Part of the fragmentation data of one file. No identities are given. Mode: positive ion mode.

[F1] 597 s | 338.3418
1. (338.3419,100)

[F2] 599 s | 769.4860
1. (769.4861,100)

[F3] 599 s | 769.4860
1. (769.4800,100)
2. (67.0549,40)
3. (380.2750,37)
4. (97.0287,31)
5. (449.7198,30)
6. (685.8277,29)
7. (219.8119,28)
8. (66.9306,28)
9. (396.9839,28)
10. (56.0563,26)

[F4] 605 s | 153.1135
1. (153.1135,100)
2. (152.1183,20)

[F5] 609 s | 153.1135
1. (153.1135,100)
2. (152.1182,22)

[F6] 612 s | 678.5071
1. (678.5070,100)

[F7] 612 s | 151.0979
1. (151.0979,100)
2. (149.0949,12)

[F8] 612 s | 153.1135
1. (153.1135,100)
2. (152.1183,22)

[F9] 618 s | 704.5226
1. (704.5227,100)

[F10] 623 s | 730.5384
1. (730.5384,100)

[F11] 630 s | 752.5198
1. (752.5199,100)

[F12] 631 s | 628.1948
1. (628.1949,100)

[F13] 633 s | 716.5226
1. (716.5226,100)

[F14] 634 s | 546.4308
1. (546.4308,100)

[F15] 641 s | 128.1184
1. (128.1183,100)
2. (127.1231,8)

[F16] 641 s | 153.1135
1. (153.1135,100)
2. (152.1182,25)

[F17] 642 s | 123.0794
1. (123.0793,100)
2. (121.0637,25)
3. (120.0559,7)

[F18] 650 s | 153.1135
1. (153.1136,100)
2. (152.1184,23)

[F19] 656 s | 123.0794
1. (123.0794,100)

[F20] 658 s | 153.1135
1. (153.1136,100)
2. (152.1184,25)

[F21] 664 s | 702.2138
1. (702.2139,100)

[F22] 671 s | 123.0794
1. (123.0794,100)

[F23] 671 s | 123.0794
1. (82.0532,100)
2. (123.0794,11)
3. (80.0503,1)
4. (108.0688,1)

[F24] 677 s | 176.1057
1. (176.1058,100)
2. (175.0986,14)

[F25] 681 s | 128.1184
1. (128.1184,100)
2. (127.1232,10)

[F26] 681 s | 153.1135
1. (153.1134,100)
2. (152.1182,31)

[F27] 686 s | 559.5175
1. (559.5176,100)

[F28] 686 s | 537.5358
1. (537.5358,100)

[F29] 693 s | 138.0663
1. (138.0662,100)
2. (134.0714,17)

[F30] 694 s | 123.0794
1. (123.0794,100)
